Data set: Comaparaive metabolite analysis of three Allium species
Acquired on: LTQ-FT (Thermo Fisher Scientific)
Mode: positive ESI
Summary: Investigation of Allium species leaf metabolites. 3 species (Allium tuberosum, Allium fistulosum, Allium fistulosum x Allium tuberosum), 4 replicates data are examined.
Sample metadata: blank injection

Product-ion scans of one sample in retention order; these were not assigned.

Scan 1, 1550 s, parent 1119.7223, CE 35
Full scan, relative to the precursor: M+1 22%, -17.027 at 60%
**++++ (60-100%)** 1102.9264
**+++ (25-60%)** 1101.5936 836.3402

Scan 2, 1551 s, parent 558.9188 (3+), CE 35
**++++ (60-100%)** 471.7217
**+++ (25-60%)** 462.5117
**++ (5-25%)** 706.9335 547.1166 546.4630 509.3724 503.4647 465.5279 461.9023 456.3738

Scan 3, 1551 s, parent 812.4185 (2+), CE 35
**++++ (60-100%)** 737.5010
**+++ (25-60%)** 736.6909 681.0726 680.3239
**++ (5-25%)** 1166.5708 1165.4264 802.7249 789.0046 723.2775 666.7652

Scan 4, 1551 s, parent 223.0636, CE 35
**++++ (60-100%)** 207.0628
**++ (5-25%)** 209.0046

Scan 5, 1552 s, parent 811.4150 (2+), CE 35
**++++ (60-100%)** 736.6097
**+++ (25-60%)** 680.1174
**++ (5-25%)** 1165.5573 1164.4636 1065.4729 788.0706 737.5720 722.5795 680.9824 666.3937

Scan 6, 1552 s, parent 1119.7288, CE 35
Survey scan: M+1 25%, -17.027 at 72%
**++++ (60-100%)** 1116.0895
**+++ (25-60%)** 888.0651 608.2842
**++ (5-25%)** 989.2094 983.4447 930.3525 892.5034

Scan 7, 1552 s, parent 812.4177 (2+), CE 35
**++++ (60-100%)** 737.5439
**+++ (25-60%)** 736.7953 681.0477
**++ (5-25%)** 1166.5869 1165.6970 789.0433 738.4675 723.6194 680.2228 666.6234

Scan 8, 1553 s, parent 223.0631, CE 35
**++++ (60-100%)** 207.0631
**++ (5-25%)** 209.0501

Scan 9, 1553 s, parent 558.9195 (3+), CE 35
**++++ (60-100%)** 471.5168 462.4618
**+++ (25-60%)** 546.9996 472.1614
**++ (5-25%)** 543.8823 509.3661 503.3596 466.0392 457.0511 456.3652

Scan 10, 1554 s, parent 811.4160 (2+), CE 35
**++++ (60-100%)** 737.0555 736.3033
**+++ (25-60%)** 1164.5848 788.1230 722.6257 680.5286 679.8116
**++ (5-25%)** 1165.5803 801.7423 666.0992

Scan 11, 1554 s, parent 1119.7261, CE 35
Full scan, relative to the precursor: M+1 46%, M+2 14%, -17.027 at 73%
**++++ (60-100%)** 1054.7207 1051.3479 892.0026 519.2945
**+++ (25-60%)** 987.7738 977.6504

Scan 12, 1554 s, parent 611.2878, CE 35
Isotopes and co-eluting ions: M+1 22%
**++++ (60-100%)** 449.2115 398.3129
**+++ (25-60%)** 578.2346 448.2297 397.3424
**++ (5-25%)** 450.2943 437.2052 399.2647 366.2560 195.1097

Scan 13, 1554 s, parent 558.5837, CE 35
**++++ (60-100%)** 471.8050 462.5533
**+++ (25-60%)** 546.8536
**++ (5-25%)** 543.7225 509.5370 503.3029 497.9543 471.1212 461.7949 456.2842

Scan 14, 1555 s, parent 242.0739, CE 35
**++++ (60-100%)** 233.8568 227.9799 224.0506 205.2178 203.9265 201.0560 200.2274 157.0604
**+++ (25-60%)** 198.9351 161.1337

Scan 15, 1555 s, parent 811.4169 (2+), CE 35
**++++ (60-100%)** 736.5984
**+++ (25-60%)** 680.1219
**++ (5-25%)** 1165.5695 1164.5187 1065.5537 788.0894 737.5067 722.6480 681.0180 666.0922

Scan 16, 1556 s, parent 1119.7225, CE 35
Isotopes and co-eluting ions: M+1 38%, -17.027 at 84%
**++++ (60-100%)** 852.7910

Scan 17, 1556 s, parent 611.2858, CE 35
**++++ (60-100%)** 449.1876 398.2095
**+++ (25-60%)** 578.2639 448.1431 397.2369
**++ (5-25%)** 450.2615 437.1414 399.2315 366.2897 195.0915

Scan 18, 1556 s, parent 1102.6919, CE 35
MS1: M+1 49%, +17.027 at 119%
**++++ (60-100%)** 666.2788 665.3206
**+++ (25-60%)** 1084.6345 1044.2915 648.3118
**++ (5-25%)** 893.4944 892.7094 647.3006 486.2793 485.4007

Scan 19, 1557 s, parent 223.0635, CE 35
**++++ (60-100%)** 207.0302
**++ (5-25%)** 209.0822

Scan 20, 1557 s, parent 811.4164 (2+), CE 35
**++++ (60-100%)** 736.5770
**+++ (25-60%)** 680.5435 679.8629
**++ (5-25%)** 1165.5818 1164.5614 793.2537 788.1318 737.4922 722.6689 666.0726

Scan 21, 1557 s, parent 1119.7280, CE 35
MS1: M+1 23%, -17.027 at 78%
**++++ (60-100%)** 1051.0953 988.0570
**+++ (25-60%)** 1101.2318 649.3649
**++ (5-25%)** 1021.3582

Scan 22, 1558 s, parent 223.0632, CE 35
**++++ (60-100%)** 207.0216
**++ (5-25%)** 208.9873

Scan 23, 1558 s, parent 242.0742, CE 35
**++++ (60-100%)** 223.0381 206.1968 201.0836 199.1535 157.1738
**+++ (25-60%)** 233.0931 219.1536 203.8975 198.1685 186.2299

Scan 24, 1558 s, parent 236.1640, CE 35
**++++ (60-100%)** 166.0294 86.1032
**+++ (25-60%)** 87.1015
**++ (5-25%)** 151.0789
**+ (0-5%)** 221.1945

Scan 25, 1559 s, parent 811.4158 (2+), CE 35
**++++ (60-100%)** 737.0190 736.3005 680.1038
**+++ (25-60%)** 1164.4995 788.1636 722.7690
**++ (5-25%)** 1165.4873 1065.4890 680.9492 666.0771

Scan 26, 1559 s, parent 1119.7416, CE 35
**++++ (60-100%)** 1106.8180 1104.3140

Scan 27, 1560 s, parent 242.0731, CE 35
**++++ (60-100%)** 201.1039 109.0329
**+++ (25-60%)** 221.0966 218.1939 212.1047 211.1766 200.1869 198.1343 184.0168 123.1467

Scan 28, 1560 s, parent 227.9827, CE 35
**++++ (60-100%)** 186.9263
**++ (5-25%)** 212.1216 211.0576 210.2122
**+ (0-5%)** 216.0161 209.0826 204.8667 166.1032

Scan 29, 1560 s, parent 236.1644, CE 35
**++++ (60-100%)** 166.1086 86.1222
**+++ (25-60%)** 87.0929
**++ (5-25%)** 151.0400
**+ (0-5%)** 221.1245

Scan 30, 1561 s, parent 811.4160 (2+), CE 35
**++++ (60-100%)** 737.0344 736.3942 680.0306
**+++ (25-60%)** 788.0295
**++ (5-25%)** 1165.5671 1164.5737 801.7449 793.1749 722.6616 665.9865

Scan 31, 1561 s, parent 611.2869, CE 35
**++++ (60-100%)** 449.2322 398.2969
**+++ (25-60%)** 578.2648 448.2598 397.3073
**++ (5-25%)** 450.3118 437.1801 399.2944 366.2451 195.1198

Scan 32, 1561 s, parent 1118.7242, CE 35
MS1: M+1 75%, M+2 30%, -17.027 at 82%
**++++ (60-100%)** 1093.3022

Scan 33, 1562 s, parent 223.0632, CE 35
**++++ (60-100%)** 207.0786
**++ (5-25%)** 208.9846

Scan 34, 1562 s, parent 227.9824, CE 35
**++++ (60-100%)** 187.0038
**+++ (25-60%)** 212.0715
**++ (5-25%)** 211.0365 210.1089 207.1670 200.0594 165.1594
**+ (0-5%)** 219.0015 181.8094 88.1147

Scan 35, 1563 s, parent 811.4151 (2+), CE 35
**++++ (60-100%)** 736.5876
**+++ (25-60%)** 680.0493
**++ (5-25%)** 1165.5687 1164.6049 793.2267 788.6326 787.9019 737.5820 681.0241 666.0158

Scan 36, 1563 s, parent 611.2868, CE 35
**++++ (60-100%)** 449.2523 398.2970
**+++ (25-60%)** 578.2890 448.2228 397.3231
**++ (5-25%)** 450.2347 437.1648 399.3164 366.2294 195.0599

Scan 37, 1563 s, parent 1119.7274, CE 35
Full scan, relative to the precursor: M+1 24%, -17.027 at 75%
**++++ (60-100%)** 1068.9062
**++ (5-25%)** 974.1250 763.5364

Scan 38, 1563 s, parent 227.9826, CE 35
**++++ (60-100%)** 186.8914
**++ (5-25%)** 212.0921 211.1258 210.2653
**+ (0-5%)** 218.9196 207.1737 196.1172 166.1053 130.1647 88.1246

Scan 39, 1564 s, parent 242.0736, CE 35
**++++ (60-100%)** 204.0480 201.0430
**+++ (25-60%)** 206.2043
**++ (5-25%)** 234.0117 227.1656 224.2386 212.0479 180.8254 175.9870 95.1278

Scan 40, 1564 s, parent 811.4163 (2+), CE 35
**++++ (60-100%)** 736.5864
**+++ (25-60%)** 680.5404 679.8401
**++ (5-25%)** 1165.5933 1164.5675 1065.4875 788.5967 787.8904 737.5684 722.6564

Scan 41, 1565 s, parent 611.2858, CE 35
**++++ (60-100%)** 449.1818 398.2489
**+++ (25-60%)** 578.2636 448.1133 397.2329
**++ (5-25%)** 450.2611 437.1579 399.2166 366.2183 195.1027

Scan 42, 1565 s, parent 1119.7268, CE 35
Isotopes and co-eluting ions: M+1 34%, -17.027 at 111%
**++++ (60-100%)** 1118.1200 1113.4751 876.2517
**+++ (25-60%)** 1104.4242 1083.9565

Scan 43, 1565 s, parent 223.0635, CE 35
**++++ (60-100%)** 207.0494
**++ (5-25%)** 209.0193

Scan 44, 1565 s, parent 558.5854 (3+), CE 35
**++++ (60-100%)** 471.6914 462.3924
**++ (5-25%)** 547.2440 546.5086 543.7451 509.3954 503.3732 472.3433 465.8074 456.1364

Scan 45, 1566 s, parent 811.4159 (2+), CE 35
**++++ (60-100%)** 736.5982
**+++ (25-60%)** 680.1043
**++ (5-25%)** 1165.5824 1164.5840 1065.5193 793.5965 788.0959 737.4828 722.6362 681.0805

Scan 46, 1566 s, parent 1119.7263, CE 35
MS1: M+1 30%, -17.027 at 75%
**++++ (60-100%)** 1040.1377
**+++ (25-60%)** 1063.1416 1059.7687
**++ (5-25%)** 1075.3560 1073.5636 1056.1094 892.3873

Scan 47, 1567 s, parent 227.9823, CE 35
**++++ (60-100%)** 186.9591
**++ (5-25%)** 211.9838 211.1348 210.1265 209.2674 207.0885
**+ (0-5%)** 200.0523 165.2006 102.0473 88.0980

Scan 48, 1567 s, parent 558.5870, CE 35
**++++ (60-100%)** 471.6676 462.5015
**++ (5-25%)** 547.2318 546.5388 544.0086 509.3441 503.4944 472.3359 465.6965 461.7271

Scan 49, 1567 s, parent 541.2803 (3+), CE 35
**++++ (60-100%)** 737.0702 736.4162
**++ (5-25%)** 680.1330 525.8133 509.8363 491.3147
**+ (0-5%)** 582.7709 497.7351 456.2936 404.7723

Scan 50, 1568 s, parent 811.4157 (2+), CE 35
**++++ (60-100%)** 736.5804
**+++ (25-60%)** 680.0884
**++ (5-25%)** 1164.5986 793.3326 788.5446 787.8610 737.5504 722.6772 681.0171 666.0403

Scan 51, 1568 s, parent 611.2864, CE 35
**++++ (60-100%)** 449.2109 398.2336
**+++ (25-60%)** 578.2391 448.2126 397.2061
**++ (5-25%)** 450.2651 437.1387 399.2123 366.2297 195.0525

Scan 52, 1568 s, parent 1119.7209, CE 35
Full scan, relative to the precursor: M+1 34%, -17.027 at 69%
**++++ (60-100%)** 1033.1643 1026.1556
**+++ (25-60%)** 1104.8766
**++ (5-25%)** 931.1262 802.5951 358.3469

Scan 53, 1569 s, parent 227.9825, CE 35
**++++ (60-100%)** 187.0182
**++ (5-25%)** 212.1349 210.9786 210.0337 209.1405 207.0939
**+ (0-5%)** 204.7632 193.2464 171.1196 166.1945

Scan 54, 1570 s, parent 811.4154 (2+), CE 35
**++++ (60-100%)** 736.5726
**+++ (25-60%)** 680.1191
**++ (5-25%)** 1165.5006 1164.5247 1065.4863 788.0809 737.4780 722.5711 681.1129 666.0516

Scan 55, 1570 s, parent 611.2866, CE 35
**++++ (60-100%)** 449.2367 398.2864
**+++ (25-60%)** 578.3112 448.2736 397.3511
**++ (5-25%)** 450.2231 437.2465 399.3494 369.2224 366.3032

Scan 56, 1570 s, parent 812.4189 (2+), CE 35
**++++ (60-100%)** 737.5811
**+++ (25-60%)** 736.7750 681.0225
**++ (5-25%)** 1166.5762 1165.5782 802.6421 794.5667 789.1414 723.2813 680.1893

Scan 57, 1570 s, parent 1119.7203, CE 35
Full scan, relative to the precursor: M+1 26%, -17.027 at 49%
**++++ (60-100%)** 1111.6416 1104.2037 1059.0873 1045.8715 1029.3964
**+++ (25-60%)** 1100.8224 876.6656 776.0785

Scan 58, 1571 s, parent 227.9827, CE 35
**++++ (60-100%)** 186.9932
**++ (5-25%)** 212.0229 211.1077 210.1122 207.0641
**+ (0-5%)** 169.2085 166.0235 165.1520 121.0332 116.0120

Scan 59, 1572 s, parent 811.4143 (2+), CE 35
**++++ (60-100%)** 736.5875
**+++ (25-60%)** 680.1055
**++ (5-25%)** 1221.5485 1165.5593 1164.5911 788.5961 787.8788 737.4634 723.1132 666.0311

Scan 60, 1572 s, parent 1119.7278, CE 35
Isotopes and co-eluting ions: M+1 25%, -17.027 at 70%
**++++ (60-100%)** 1102.3925 1090.6293

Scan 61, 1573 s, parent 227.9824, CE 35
**++++ (60-100%)** 187.0045
**++ (5-25%)** 212.1533 211.1744 210.1865
**+ (0-5%)** 209.1489 199.8328 166.0067

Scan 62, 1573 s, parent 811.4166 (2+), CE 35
**++++ (60-100%)** 736.5919
**+++ (25-60%)** 680.0561
**++ (5-25%)** 1165.5515 1164.5598 793.4296 788.1606 737.4881 722.6390 681.0831 665.9884

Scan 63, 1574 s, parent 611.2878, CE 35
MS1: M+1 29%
**++++ (60-100%)** 449.2023 398.2838
**+++ (25-60%)** 578.2175 448.2625 397.2691
**++ (5-25%)** 450.3043 437.2312 399.3342 366.2645 195.0858

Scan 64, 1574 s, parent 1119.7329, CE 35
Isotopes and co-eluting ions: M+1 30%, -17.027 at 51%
**++++ (60-100%)** 1084.6755 1075.3462
**+++ (25-60%)** 1080.2876 735.3389 523.6087 519.4164

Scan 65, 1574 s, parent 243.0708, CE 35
**++++ (60-100%)** 225.1763
**+++ (25-60%)** 228.2580
**++ (5-25%)** 227.0063 222.9441 201.8729 201.1381 199.7731 198.9993 197.1293 159.1612

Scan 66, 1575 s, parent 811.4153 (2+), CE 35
**++++ (60-100%)** 737.1194 736.3449
**+++ (25-60%)** 1164.5035 788.1282 680.5674 679.8812
**++ (5-25%)** 1165.5957 1065.5142 722.5634 666.0689

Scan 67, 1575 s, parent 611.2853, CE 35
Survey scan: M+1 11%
**++++ (60-100%)** 449.1886 398.2420
**+++ (25-60%)** 578.2808 448.1644 397.2342
**++ (5-25%)** 450.3118 437.1684 399.2845 366.2352 195.0932

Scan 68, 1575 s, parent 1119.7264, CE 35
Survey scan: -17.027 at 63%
**++++ (60-100%)** 1003.5488 852.7402
**+++ (25-60%)** 1101.1509 1074.8247

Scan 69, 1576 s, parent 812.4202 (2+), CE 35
**++++ (60-100%)** 737.5508
**+++ (25-60%)** 736.6885 681.1563
**++ (5-25%)** 1166.5808 1165.5435 794.1906 789.0613 723.6797 680.2130 667.0314

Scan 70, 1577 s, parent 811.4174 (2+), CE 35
**++++ (60-100%)** 737.0514 736.4106 680.0731
**+++ (25-60%)** 1164.5284
**++ (5-25%)** 1165.5315 788.5922 787.9255 723.1902 680.9863 666.1190

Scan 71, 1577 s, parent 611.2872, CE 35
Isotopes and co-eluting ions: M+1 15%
**++++ (60-100%)** 449.1913 398.2409
**+++ (25-60%)** 578.2885 448.1548 397.2328
**++ (5-25%)** 450.2531 437.1468 399.2546 366.2516 195.0656

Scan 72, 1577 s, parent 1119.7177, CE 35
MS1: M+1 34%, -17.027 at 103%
**++++ (60-100%)** 1093.9097 1021.2744
**+++ (25-60%)** 1101.8386 983.9435
**++ (5-25%)** 1091.3599 1087.4553

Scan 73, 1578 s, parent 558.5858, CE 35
**++++ (60-100%)** 471.7013 462.3964
**++ (5-25%)** 546.9741 543.9122 509.3369 503.7673 503.1504 466.1521 465.5474 456.4505

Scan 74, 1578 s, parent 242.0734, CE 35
**++++ (60-100%)** 224.1149 201.0399
**+++ (25-60%)** 205.9011 204.0313 185.1955 168.0988
**++ (5-25%)** 228.8157 213.2086 208.0545 186.1961

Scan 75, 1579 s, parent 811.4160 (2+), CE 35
**++++ (60-100%)** 736.5927
**+++ (25-60%)** 680.5527 679.8013
**++ (5-25%)** 1165.5741 1164.5161 788.5818 787.8862 737.4182 723.1384 666.0247

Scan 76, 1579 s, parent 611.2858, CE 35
**++++ (60-100%)** 449.2172 398.2330
**+++ (25-60%)** 578.2670 448.1907 397.2368
**++ (5-25%)** 450.3115 437.1599 399.3490 366.1943 195.0625

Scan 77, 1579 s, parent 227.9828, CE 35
**++++ (60-100%)** 186.9243
**+++ (25-60%)** 212.1531
**++ (5-25%)** 211.1482 210.1740 209.1059 207.2089
**+ (0-5%)** 219.9421 193.2391 165.1963 130.1120

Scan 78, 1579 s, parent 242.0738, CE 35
**++++ (60-100%)** 224.1276 200.9978 157.0871
**+++ (25-60%)** 218.9969 210.0774 204.0357 185.2064 102.1151
**++ (5-25%)** 223.2262 213.9595

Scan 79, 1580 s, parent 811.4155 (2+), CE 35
**++++ (60-100%)** 736.5659
**+++ (25-60%)** 680.5056 679.8144
**++ (5-25%)** 1165.4891 1164.5262 788.6304 787.8395 737.4948 722.6584 666.5274

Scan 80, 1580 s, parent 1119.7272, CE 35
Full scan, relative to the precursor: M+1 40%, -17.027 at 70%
**++++ (60-100%)** 1105.1115 675.8756
**+++ (25-60%)** 781.0459 750.9478

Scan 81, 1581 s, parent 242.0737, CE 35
**++++ (60-100%)** 224.1683
**+++ (25-60%)** 200.9654
**++ (5-25%)** 219.2311 213.8381 205.9795 198.1208 183.8754 182.1199 157.1674 81.0852

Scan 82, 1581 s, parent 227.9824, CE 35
**++++ (60-100%)** 186.9171
**++ (5-25%)** 211.9825 211.1104 210.2377 209.1733 207.1936
**+ (0-5%)** 200.2147 183.9507 166.1202 88.1167

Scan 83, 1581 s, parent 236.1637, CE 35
**++++ (60-100%)** 166.1577
**+++ (25-60%)** 87.1197
**++ (5-25%)** 151.1573
**+ (0-5%)** 221.2012

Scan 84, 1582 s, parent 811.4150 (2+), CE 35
**++++ (60-100%)** 736.6022
**+++ (25-60%)** 680.0668
**++ (5-25%)** 1165.5175 1164.5476 1065.5029 788.0935 737.5384 723.1740 680.9913 665.8195

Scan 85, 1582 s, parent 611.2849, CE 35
**++++ (60-100%)** 449.1867 398.2608
**+++ (25-60%)** 578.2778 448.1581 397.2492
**++ (5-25%)** 450.2986 437.1679 399.2110 366.2161 195.1244

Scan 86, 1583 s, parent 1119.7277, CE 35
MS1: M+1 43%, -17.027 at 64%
**++++ (60-100%)** 1104.5823 732.0936 683.4259
**+++ (25-60%)** 1023.7418

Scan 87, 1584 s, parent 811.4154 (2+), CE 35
**++++ (60-100%)** 736.6102
**+++ (25-60%)** 680.0491
**++ (5-25%)** 1165.5475 1164.5557 1065.5208 788.1171 737.5240 723.1080 680.9963 666.5061

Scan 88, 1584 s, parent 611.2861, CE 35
**++++ (60-100%)** 449.2015 398.2428
**+++ (25-60%)** 578.2616 448.1717 397.2281
**++ (5-25%)** 450.2937 437.1555 399.3693 366.1624 195.0663

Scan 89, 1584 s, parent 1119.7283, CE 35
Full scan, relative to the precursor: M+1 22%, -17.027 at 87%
**++++ (60-100%)** 1092.5339 920.4227 647.2933
**+++ (25-60%)** 1073.7983
**++ (5-25%)** 339.3943

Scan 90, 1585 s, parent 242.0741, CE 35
**++++ (60-100%)** 224.1174 204.0029 200.9797 185.2200
**+++ (25-60%)** 223.2066 214.0378 199.1912 198.1147 111.1413
**++ (5-25%)** 222.0453

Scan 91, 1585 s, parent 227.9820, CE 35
**++++ (60-100%)** 186.8607
**++ (5-25%)** 212.0551 211.1019 210.1600 209.2522 207.2521
**+ (0-5%)** 218.9763 175.2121 166.0080

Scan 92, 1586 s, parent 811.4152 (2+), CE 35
**++++ (60-100%)** 736.5372
**+++ (25-60%)** 680.0771
**++ (5-25%)** 1165.5830 1164.5759 793.5855 788.1270 737.5266 722.6174 681.0500 666.0399

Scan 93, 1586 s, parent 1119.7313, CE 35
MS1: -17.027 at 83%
**++++ (60-100%)** 1077.2961 935.7832
**+++ (25-60%)** 633.7335

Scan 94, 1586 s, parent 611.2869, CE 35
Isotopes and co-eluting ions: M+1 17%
**++++ (60-100%)** 449.2352 398.2913
**+++ (25-60%)** 578.3123 448.2120 397.3346
**++ (5-25%)** 450.1981 437.2050 399.3013 366.3071 195.0710

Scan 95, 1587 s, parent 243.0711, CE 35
**++++ (60-100%)** 225.0269 197.0648
**+++ (25-60%)** 234.7465 234.0145 230.9393 215.2410 202.0305 199.0407 88.0926
**++ (5-25%)** 168.9554

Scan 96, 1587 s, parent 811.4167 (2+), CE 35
**++++ (60-100%)** 737.0589 736.3214 680.0873
**+++ (25-60%)** 1164.4918
**++ (5-25%)** 1165.5176 793.6613 788.0983 722.6505 680.9946 666.5314

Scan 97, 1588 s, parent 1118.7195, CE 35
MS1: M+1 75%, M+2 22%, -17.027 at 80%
**++++ (60-100%)** 1062.1281 908.5015
**++ (5-25%)** 1087.3318

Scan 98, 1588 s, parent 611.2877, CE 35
**++++ (60-100%)** 449.2003 398.2104
**+++ (25-60%)** 578.2571 448.1649 397.2169
**++ (5-25%)** 450.2545 437.2139 399.2119 366.2148 195.1145

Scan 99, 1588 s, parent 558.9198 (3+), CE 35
**++++ (60-100%)** 471.7855 462.4796
**+++ (25-60%)** 546.6776
**++ (5-25%)** 547.4924 543.8565 509.4074 503.4285 465.8865 461.7570 456.4521

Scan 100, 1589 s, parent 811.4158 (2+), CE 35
**++++ (60-100%)** 736.6392
**+++ (25-60%)** 680.1407
**++ (5-25%)** 1165.5366 1164.5363 788.7734 787.9422 737.4525 722.6032 681.1137 666.0764
